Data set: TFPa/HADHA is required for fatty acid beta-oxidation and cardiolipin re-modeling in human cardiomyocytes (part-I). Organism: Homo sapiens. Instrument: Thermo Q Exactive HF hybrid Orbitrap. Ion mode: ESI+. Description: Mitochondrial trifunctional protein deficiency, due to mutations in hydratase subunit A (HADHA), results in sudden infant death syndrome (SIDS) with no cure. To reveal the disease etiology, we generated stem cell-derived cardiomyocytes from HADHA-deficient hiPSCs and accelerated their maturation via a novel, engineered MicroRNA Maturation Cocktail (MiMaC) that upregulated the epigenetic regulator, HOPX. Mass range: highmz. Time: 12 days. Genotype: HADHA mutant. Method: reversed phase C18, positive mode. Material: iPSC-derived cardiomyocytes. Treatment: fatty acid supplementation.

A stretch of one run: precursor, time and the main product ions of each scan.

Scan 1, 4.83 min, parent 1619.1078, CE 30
<pre>
184.0734 1.000
732.5539 0.151
86.0965 0.085
125.0001 0.040
</pre>

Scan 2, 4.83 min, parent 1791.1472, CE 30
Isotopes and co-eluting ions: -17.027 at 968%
<pre>
627.5347 1.000
628.5381 0.737
341.3048 0.452
342.3081 0.143
95.0855 0.121
81.0701 0.112
91.0543 0.086
71.0856 0.077
203.1805 0.075
119.0854 0.065
</pre>

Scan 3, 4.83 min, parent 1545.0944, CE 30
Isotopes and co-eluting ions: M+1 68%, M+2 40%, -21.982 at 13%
<pre>
184.0734 1.000
783.5699 0.104
86.0968 0.101
782.5753 0.084
185.0770 0.069
304.1977 0.046
</pre>

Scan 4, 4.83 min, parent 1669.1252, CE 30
<pre>
184.0733 1.000
782.5693 0.191
86.0964 0.090
124.9998 0.046
</pre>

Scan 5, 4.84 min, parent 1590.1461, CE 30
<pre>
184.0734 1.000
86.0965 0.108
782.5700 0.071
809.5884 0.064
783.5716 0.062
808.5847 0.057
124.9999 0.057
185.0768 0.057
</pre>

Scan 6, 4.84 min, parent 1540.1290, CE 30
<pre>
184.0734 1.000
86.0965 0.111
758.5686 0.087
782.5690 0.084
124.9999 0.065
1540.1318 0.049
</pre>

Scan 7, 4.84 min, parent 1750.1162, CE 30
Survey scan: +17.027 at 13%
<pre>
603.5344 1.000
627.5342 0.749
341.3051 0.240
95.0856 0.136
81.0700 0.095
83.0854 0.081
97.1011 0.074
109.1010 0.064
304.2160 0.059
91.0542 0.054
</pre>

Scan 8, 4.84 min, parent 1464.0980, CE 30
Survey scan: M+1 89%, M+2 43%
<pre>
184.0733 1.000
732.5539 0.218
86.0965 0.095
1464.0989 0.071
124.9999 0.051
</pre>

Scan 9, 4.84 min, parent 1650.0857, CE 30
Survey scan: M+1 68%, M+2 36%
<pre>
577.5181 1.000
578.5214 0.703
95.0854 0.144
304.1937 0.091
81.0698 0.061
109.1009 0.052
83.0854 0.046
85.1014 0.042
</pre>

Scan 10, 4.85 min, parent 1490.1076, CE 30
<pre>
184.0733 1.000
86.0965 0.111
732.5538 0.077
758.5687 0.075
1490.1172 0.063
124.9998 0.060
185.0771 0.042
</pre>

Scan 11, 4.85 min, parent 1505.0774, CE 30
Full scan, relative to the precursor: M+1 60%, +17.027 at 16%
<pre>
184.0734 1.000
782.5705 0.118
783.5739 0.104
86.0964 0.081
185.0772 0.061
124.9998 0.044
</pre>

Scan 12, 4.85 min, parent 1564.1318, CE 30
<pre>
184.0733 1.000
782.5688 0.161
86.0964 0.146
124.9999 0.084
</pre>

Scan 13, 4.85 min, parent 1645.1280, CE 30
<pre>
184.0733 1.000
86.0966 0.076
783.5682 0.064
782.5660 0.059
304.2262 0.044
185.0765 0.042
124.9999 0.041
</pre>

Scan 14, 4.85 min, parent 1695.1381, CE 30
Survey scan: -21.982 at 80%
<pre>
184.0734 1.000
782.5685 0.189
808.5876 0.111
86.0964 0.086
</pre>

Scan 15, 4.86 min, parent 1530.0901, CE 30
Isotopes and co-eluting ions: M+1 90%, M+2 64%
<pre>
184.0734 1.000
782.5684 0.223
86.0965 0.088
125.0000 0.043
</pre>

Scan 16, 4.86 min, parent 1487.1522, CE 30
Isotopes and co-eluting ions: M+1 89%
<pre>
184.0734 1.000
86.0965 0.083
782.5704 0.082
705.5896 0.054
124.9999 0.047
</pre>

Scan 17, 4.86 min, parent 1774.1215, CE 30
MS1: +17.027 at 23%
<pre>
627.5345 1.000
628.5374 0.769
341.3047 0.431
81.0698 0.151
91.0541 0.148
95.0856 0.146
342.3080 0.118
304.2083 0.110
85.1012 0.089
119.0855 0.086
</pre>

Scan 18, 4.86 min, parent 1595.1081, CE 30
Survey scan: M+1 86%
<pre>
184.0734 1.000
782.5673 0.107
86.0965 0.103
783.5688 0.097
185.0768 0.082
124.9999 0.050
</pre>

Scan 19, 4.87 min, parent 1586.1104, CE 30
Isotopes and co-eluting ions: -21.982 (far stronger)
<pre>
805.5560 1.000
804.5533 0.924
621.4856 0.664
146.9817 0.581
86.0965 0.516
622.4892 0.498
746.4847 0.254
745.4786 0.234
184.0734 0.126
304.1939 0.087
</pre>

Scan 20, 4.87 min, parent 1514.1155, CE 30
<pre>
184.0733 1.000
782.5693 0.154
732.5538 0.147
86.0964 0.096
1514.1143 0.080
124.9999 0.046
</pre>

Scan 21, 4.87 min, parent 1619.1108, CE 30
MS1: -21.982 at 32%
<pre>
184.0733 1.000
86.0964 0.075
732.5574 0.072
185.0769 0.062
733.5540 0.055
304.2087 0.046
</pre>

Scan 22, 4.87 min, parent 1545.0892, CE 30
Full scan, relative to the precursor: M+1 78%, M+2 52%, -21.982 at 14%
<pre>
184.0733 1.000
185.0768 0.104
86.0964 0.083
732.5585 0.050
125.0002 0.044
782.5678 0.044
783.5662 0.040
</pre>

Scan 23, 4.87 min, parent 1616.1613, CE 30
<pre>
184.0734 1.000
808.5847 0.163
86.0965 0.117
124.9999 0.061
1616.1597 0.043
</pre>

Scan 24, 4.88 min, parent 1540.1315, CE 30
<pre>
184.0732 1.000
86.0964 0.113
185.0766 0.064
124.9998 0.063
</pre>

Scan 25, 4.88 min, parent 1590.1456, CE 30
<pre>
184.0733 1.000
86.0965 0.145
124.9999 0.085
185.0768 0.062
809.5881 0.056
782.5685 0.056
808.5853 0.055
783.5726 0.053
</pre>

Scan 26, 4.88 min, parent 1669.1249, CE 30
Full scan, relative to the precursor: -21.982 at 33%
<pre>
184.0734 1.000
782.5695 0.262
86.0965 0.097
124.9998 0.041
</pre>

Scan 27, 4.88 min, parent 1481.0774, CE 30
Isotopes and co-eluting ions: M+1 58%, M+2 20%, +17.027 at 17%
<pre>
184.0734 1.000
732.5549 0.121
86.0965 0.078
124.9997 0.051
733.5539 0.043
</pre>

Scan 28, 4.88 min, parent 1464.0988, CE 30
<pre>
184.0733 1.000
732.5537 0.204
86.0964 0.102
1464.0984 0.070
124.9999 0.049
</pre>

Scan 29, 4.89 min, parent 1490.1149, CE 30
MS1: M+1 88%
<pre>
184.0733 1.000
758.5687 0.100
732.5539 0.099
86.0964 0.099
1490.1152 0.064
124.9999 0.052
</pre>

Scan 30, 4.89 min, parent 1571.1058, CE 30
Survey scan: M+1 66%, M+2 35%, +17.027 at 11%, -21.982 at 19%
<pre>
184.0734 1.000
86.0964 0.104
185.0770 0.103
124.9999 0.058
758.5674 0.055
759.5735 0.048
</pre>

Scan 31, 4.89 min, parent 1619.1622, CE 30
<pre>
184.0733 1.000
185.0769 0.155
86.0965 0.128
810.5914 0.081
809.5863 0.074
124.9999 0.071
186.0777 0.053
</pre>

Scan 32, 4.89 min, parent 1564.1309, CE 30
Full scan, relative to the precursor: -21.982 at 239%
<pre>
184.0734 1.000
782.5698 0.215
86.0964 0.118
124.9998 0.060
1564.1481 0.057
</pre>

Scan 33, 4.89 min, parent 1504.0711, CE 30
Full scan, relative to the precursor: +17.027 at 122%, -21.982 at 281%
<pre>
184.0735 1.000
782.5670 0.184
86.0963 0.102
304.2271 0.087
304.1863 0.047
</pre>

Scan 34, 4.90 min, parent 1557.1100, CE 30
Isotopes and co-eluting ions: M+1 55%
<pre>
184.0733 1.000
808.5876 0.145
86.0965 0.110
809.5920 0.063
125.0000 0.052
</pre>

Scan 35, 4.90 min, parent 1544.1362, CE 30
<pre>
184.0734 1.000
185.0769 0.159
86.0965 0.112
186.0778 0.076
732.5532 0.062
124.9999 0.057
1544.1343 0.047
</pre>

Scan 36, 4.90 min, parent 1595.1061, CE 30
<pre>
184.0733 1.000
185.0772 0.121
86.0964 0.099
125.0000 0.049
783.5693 0.047
304.2178 0.045
782.5684 0.044
</pre>

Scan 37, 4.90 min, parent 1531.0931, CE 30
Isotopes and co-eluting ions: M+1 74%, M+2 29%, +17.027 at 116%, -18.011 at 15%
<pre>
184.0734 1.000
86.0965 0.087
782.5629 0.084
808.5843 0.068
809.5844 0.061
304.2020 0.055
125.0001 0.046
</pre>

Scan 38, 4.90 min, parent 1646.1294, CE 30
<pre>
184.0735 1.000
808.5842 0.174
86.0965 0.080
304.1936 0.046
</pre>

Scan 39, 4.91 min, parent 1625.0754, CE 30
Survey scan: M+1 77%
<pre>
627.5338 1.000
628.5367 0.782
184.0730 0.527
341.3056 0.483
577.5175 0.393
304.2086 0.386
710.8788 0.137
95.0852 0.135
342.3050 0.105
81.0698 0.103
</pre>

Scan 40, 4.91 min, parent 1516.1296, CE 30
<pre>
184.0733 1.000
758.5688 0.245
86.0965 0.093
1516.1304 0.069
124.9999 0.050
</pre>

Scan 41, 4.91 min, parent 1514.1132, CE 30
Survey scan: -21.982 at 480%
<pre>
184.0734 1.000
782.5681 0.138
732.5532 0.125
86.0964 0.097
1514.1166 0.071
124.9999 0.048
</pre>

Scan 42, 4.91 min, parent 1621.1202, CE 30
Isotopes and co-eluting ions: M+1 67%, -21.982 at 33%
<pre>
184.0733 1.000
86.0966 0.092
185.0771 0.070
808.5864 0.068
809.5930 0.064
124.9996 0.050
758.5626 0.044
</pre>

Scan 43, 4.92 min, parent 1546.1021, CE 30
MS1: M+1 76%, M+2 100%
<pre>
184.0733 1.000
758.5693 0.187
86.0964 0.084
124.9999 0.041
</pre>

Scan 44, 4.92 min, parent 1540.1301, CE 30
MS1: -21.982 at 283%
<pre>
184.0733 1.000
86.0965 0.099
782.5677 0.071
758.5693 0.070
1540.1323 0.060
732.5526 0.050
124.9999 0.046
808.5845 0.043
</pre>

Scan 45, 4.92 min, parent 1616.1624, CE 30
<pre>
184.0734 1.000
86.0965 0.113
809.5886 0.077
808.5843 0.075
124.9999 0.067
185.0768 0.057
</pre>

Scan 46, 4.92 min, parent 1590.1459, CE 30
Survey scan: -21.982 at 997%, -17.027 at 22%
<pre>
184.0734 1.000
86.0965 0.107
124.9999 0.062
782.5683 0.061
809.5875 0.061
185.0768 0.058
808.5855 0.053
783.5727 0.051
</pre>

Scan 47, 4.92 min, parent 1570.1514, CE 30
<pre>
184.0733 1.000
185.0768 0.132
86.0964 0.112
758.5690 0.076
186.0778 0.069
124.9999 0.060
1570.1595 0.043
</pre>

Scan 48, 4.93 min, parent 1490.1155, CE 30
<pre>
184.0734 1.000
758.5691 0.132
732.5536 0.132
86.0965 0.099
1490.1169 0.090
125.0000 0.046
</pre>

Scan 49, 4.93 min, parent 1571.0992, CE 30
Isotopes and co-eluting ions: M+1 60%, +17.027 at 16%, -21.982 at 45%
<pre>
184.0734 1.000
185.0769 0.129
759.5734 0.098
758.5682 0.096
86.0964 0.087
186.0777 0.049
124.9998 0.045
</pre>

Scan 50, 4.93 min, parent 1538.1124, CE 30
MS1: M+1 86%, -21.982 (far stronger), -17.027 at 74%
<pre>
780.5505 1.000
146.9818 0.585
597.4848 0.463
86.0964 0.280
721.4772 0.275
184.0733 0.156
575.5011 0.151
1538.1187 0.145
304.2022 0.061
81.0699 0.043
</pre>

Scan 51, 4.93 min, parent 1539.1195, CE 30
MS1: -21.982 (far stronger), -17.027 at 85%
<pre>
146.9817 1.000
780.5527 0.957
781.5531 0.891
86.0965 0.485
597.4863 0.476
598.4897 0.389
184.0730 0.308
721.4794 0.293
1539.1156 0.249
722.4803 0.223
</pre>

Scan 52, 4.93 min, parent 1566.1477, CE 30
<pre>
184.0734 1.000
86.0965 0.102
758.5693 0.080
809.5881 0.075
808.5850 0.071
759.5730 0.068
185.0768 0.063
124.9999 0.056
</pre>

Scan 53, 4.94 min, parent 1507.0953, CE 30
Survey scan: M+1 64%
<pre>
184.0734 1.000
758.5696 0.150
86.0964 0.087
759.5715 0.073
125.0000 0.042
</pre>

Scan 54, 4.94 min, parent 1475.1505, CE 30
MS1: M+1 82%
<pre>
184.0734 1.000
86.0964 0.096
758.5691 0.073
125.0001 0.047
717.5928 0.042
</pre>

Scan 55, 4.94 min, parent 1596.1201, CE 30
<pre>
184.0734 1.000
758.5689 0.205
86.0965 0.075
</pre>

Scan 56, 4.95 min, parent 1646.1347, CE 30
<pre>
184.0735 1.000
304.1929 0.094
304.2328 0.086
808.5853 0.064
86.0964 0.057
759.5612 0.047
125.0001 0.041
</pre>

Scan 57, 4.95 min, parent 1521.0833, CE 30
<pre>
184.0734 1.000
185.0769 0.194
86.0965 0.130
186.0778 0.112
125.0000 0.063
759.5720 0.060
761.5769 0.047
</pre>

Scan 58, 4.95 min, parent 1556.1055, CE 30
<pre>
184.0734 1.000
86.0964 0.129
808.5788 0.098
304.2145 0.086
809.5832 0.040
</pre>

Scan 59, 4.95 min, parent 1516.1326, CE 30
<pre>
184.0733 1.000
758.5692 0.224
86.0965 0.096
1516.1312 0.061
124.9999 0.048
</pre>

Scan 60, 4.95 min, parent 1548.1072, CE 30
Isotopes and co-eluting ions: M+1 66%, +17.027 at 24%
<pre>
184.0734 1.000
758.5691 0.142
86.0965 0.100
759.5716 0.054
124.9998 0.050
185.0766 0.045
</pre>

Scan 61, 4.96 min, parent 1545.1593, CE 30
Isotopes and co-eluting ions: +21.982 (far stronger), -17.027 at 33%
<pre>
184.0734 1.000
185.0770 0.181
86.0965 0.142
1545.1505 0.087
186.0780 0.069
124.9998 0.068
786.5917 0.051
759.5712 0.049
785.5876 0.048
760.5715 0.047
</pre>

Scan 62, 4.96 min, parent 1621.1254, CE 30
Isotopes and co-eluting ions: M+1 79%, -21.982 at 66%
<pre>
184.0734 1.000
86.0963 0.107
304.2256 0.084
809.5803 0.041
185.0772 0.040
</pre>

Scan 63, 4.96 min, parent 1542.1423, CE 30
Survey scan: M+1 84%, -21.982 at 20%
<pre>
184.0733 1.000
86.0964 0.109
784.5847 0.108
758.5691 0.106
1542.1453 0.075
124.9999 0.057
</pre>

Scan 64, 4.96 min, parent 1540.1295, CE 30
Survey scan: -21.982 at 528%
<pre>
184.0733 1.000
86.0965 0.123
782.5679 0.088
758.5688 0.086
124.9999 0.067
1540.1299 0.047
</pre>

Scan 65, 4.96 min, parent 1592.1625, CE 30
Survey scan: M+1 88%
<pre>
184.0733 1.000
86.0965 0.113
124.9999 0.059
758.5696 0.051
834.6006 0.050
1592.1613 0.050
808.5861 0.048
784.5846 0.046
</pre>

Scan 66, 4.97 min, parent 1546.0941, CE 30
<pre>
184.0734 1.000
185.0770 0.125
86.0965 0.101
758.5688 0.083
186.0778 0.068
124.9999 0.057
</pre>

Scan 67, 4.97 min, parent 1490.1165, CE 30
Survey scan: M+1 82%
<pre>
184.0733 1.000
758.5692 0.114
732.5531 0.111
86.0964 0.110
1490.1165 0.066
124.9998 0.053
</pre>

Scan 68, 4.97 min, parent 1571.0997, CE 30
<pre>
184.0734 1.000
185.0769 0.147
86.0964 0.113
786.5912 0.075
785.5881 0.062
124.9999 0.058
186.0778 0.049
</pre>

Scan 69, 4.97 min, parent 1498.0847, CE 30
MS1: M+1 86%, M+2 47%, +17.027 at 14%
<pre>
184.0734 1.000
758.5690 0.227
86.0964 0.058
</pre>

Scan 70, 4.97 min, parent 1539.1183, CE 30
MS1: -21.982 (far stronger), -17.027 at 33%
<pre>
780.5514 1.000
781.5546 0.968
146.9818 0.791
86.0965 0.563
184.0734 0.478
597.4858 0.399
721.4757 0.289
598.4863 0.243
722.4761 0.181
304.1946 0.172
</pre>

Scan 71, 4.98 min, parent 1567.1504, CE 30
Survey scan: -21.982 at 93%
<pre>
184.0734 1.000
86.0965 0.103
185.0768 0.065
1567.1486 0.061
124.9999 0.050
</pre>

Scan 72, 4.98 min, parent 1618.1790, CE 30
<pre>
184.0734 1.000
86.0965 0.111
834.6008 0.109
784.5854 0.107
125.0000 0.060
1618.1812 0.045
</pre>

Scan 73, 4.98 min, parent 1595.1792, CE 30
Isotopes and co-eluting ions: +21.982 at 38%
<pre>
184.0734 1.000
185.0769 0.147
86.0965 0.147
124.9997 0.081
1595.1661 0.063
186.0779 0.052
</pre>

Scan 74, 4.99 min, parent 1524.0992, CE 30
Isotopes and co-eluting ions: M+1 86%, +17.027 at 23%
<pre>
184.0733 1.000
784.5854 0.170
86.0964 0.072
124.9999 0.040
</pre>

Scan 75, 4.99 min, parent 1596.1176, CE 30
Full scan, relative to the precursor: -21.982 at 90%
<pre>
184.0734 1.000
86.0964 0.126
185.0767 0.082
785.5931 0.070
784.5802 0.065
304.2181 0.060
125.0000 0.055
</pre>

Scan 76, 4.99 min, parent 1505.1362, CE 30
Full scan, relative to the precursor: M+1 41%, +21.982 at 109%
<pre>
184.0733 1.000
86.0964 0.104
1505.1405 0.085
185.0770 0.073
720.5540 0.066
785.5881 0.060
784.5849 0.060
721.5569 0.052
124.9999 0.048
</pre>

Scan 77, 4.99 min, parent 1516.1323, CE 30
<pre>
184.0733 1.000
86.0965 0.100
784.5850 0.071
732.5541 0.064
124.9998 0.054
1516.1309 0.052
758.5688 0.044
</pre>

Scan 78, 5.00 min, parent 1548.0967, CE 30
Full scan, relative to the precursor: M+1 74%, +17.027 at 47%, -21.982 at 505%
<pre>
184.0734 1.000
808.5824 0.196
807.5730 0.115
86.0966 0.103
146.9818 0.096
185.0773 0.054
806.5656 0.051
304.2090 0.049
</pre>

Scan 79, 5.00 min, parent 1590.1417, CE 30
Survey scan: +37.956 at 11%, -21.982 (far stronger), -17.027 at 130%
<pre>
806.5663 1.000
146.9818 0.479
623.4999 0.448
184.0734 0.422
86.0964 0.312
747.4941 0.292
1590.1332 0.159
601.5160 0.137
304.2234 0.063
198.0892 0.061
</pre>

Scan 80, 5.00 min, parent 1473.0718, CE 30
<pre>
184.0734 1.000
732.5558 0.100
733.5604 0.089
86.0963 0.074
185.0773 0.059
124.9999 0.042
</pre>

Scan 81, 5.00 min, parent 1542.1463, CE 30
<pre>
184.0733 1.000
784.5846 0.106
758.5682 0.105
86.0964 0.096
1542.1455 0.056
124.9999 0.049
</pre>

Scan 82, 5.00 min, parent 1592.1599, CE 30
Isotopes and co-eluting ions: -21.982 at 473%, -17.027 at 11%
<pre>
184.0733 1.000
86.0965 0.137
808.5844 0.089
784.5854 0.082
124.9998 0.068
1592.1622 0.044
</pre>

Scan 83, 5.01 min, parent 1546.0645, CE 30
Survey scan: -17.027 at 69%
<pre>
184.0733 1.000
806.5662 0.334
185.0768 0.163
86.0964 0.153
146.9818 0.141
623.5001 0.140
747.4944 0.088
186.0775 0.086
784.5887 0.055
124.9998 0.051
</pre>

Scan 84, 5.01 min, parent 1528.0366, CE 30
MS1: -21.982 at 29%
<pre>
184.0734 1.000
599.5035 0.496
185.0770 0.120
86.0964 0.109
313.2727 0.108
125.0001 0.052
95.0855 0.050
186.0788 0.048
304.1976 0.043
785.5859 0.042
</pre>

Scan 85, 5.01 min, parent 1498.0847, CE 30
<pre>
184.0733 1.000
758.5687 0.232
86.0965 0.056
</pre>

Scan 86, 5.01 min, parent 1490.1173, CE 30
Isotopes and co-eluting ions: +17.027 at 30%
<pre>
184.0734 1.000
86.0964 0.095
124.9999 0.066
185.0770 0.058
759.5742 0.047
758.5720 0.047
</pre>

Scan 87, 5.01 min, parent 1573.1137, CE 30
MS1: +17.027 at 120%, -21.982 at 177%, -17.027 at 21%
<pre>
184.0734 1.000
86.0964 0.099
185.0763 0.079
834.6019 0.071
186.0775 0.049
124.9995 0.045
785.5841 0.045
</pre>

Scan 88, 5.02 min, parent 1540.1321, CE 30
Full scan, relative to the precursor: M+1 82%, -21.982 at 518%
<pre>
184.0733 1.000
86.0964 0.144
124.9999 0.068
808.5835 0.047
1540.1455 0.046
732.5532 0.045
</pre>

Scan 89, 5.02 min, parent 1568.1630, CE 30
<pre>
184.0734 1.000
784.5850 0.216
86.0965 0.102
1568.1635 0.057
124.9999 0.054
</pre>

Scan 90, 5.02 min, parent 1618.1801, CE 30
<pre>
184.0734 1.000
86.0965 0.127
185.0770 0.068
124.9999 0.064
784.5862 0.056
835.6039 0.054
834.6017 0.044
785.5882 0.044
</pre>

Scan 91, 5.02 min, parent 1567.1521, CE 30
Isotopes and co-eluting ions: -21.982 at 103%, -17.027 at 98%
<pre>
184.0734 1.000
86.0965 0.130
125.0000 0.066
185.0770 0.063
1567.1517 0.050
</pre>

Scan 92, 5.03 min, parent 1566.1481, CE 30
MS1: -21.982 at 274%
<pre>
184.0734 1.000
86.0965 0.102
1566.1470 0.068
782.5681 0.067
784.5847 0.059
124.9999 0.051
808.5848 0.045
758.5692 0.045
</pre>

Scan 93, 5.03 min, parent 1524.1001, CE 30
<pre>
184.0734 1.000
784.5850 0.180
86.0964 0.078
124.9998 0.043
</pre>

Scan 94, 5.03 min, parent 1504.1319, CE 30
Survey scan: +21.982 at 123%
<pre>
184.0734 1.000
86.0965 0.108
784.5834 0.086
720.5531 0.078
1504.1373 0.053
124.9998 0.052
</pre>

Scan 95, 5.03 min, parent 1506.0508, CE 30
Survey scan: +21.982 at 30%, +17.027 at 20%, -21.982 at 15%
<pre>
184.0734 1.000
625.5187 0.511
626.5219 0.507
599.5030 0.479
600.5075 0.412
185.0766 0.177
339.2890 0.150
313.2732 0.149
95.0855 0.148
81.0698 0.119
</pre>

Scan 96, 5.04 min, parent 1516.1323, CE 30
<pre>
184.0733 1.000
86.0965 0.110
758.5691 0.107
1516.1295 0.065
124.9999 0.058
732.5528 0.058
784.5833 0.056
</pre>

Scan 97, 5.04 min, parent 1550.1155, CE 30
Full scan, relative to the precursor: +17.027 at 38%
<pre>
184.0733 1.000
784.5850 0.265
86.0965 0.081
766.5744 0.041
</pre>

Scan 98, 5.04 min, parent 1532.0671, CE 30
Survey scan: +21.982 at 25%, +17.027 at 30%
<pre>
625.5185 1.000
184.0733 0.418
339.2894 0.240
766.5563 0.076
95.0856 0.074
81.0698 0.060
91.0541 0.048
119.0857 0.047
93.0698 0.041
</pre>

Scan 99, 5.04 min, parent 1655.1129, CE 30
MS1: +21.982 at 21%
<pre>
625.5195 1.000
626.5215 0.880
339.2894 0.388
81.0699 0.148
95.0855 0.136
184.0737 0.133
340.2937 0.125
91.0543 0.119
304.2120 0.111
93.0699 0.105
</pre>

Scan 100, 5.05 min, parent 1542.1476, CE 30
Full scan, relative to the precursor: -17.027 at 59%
<pre>
184.0734 1.000
86.0965 0.110
758.5688 0.096
784.5856 0.088
1542.1475 0.053
124.9999 0.051
</pre>
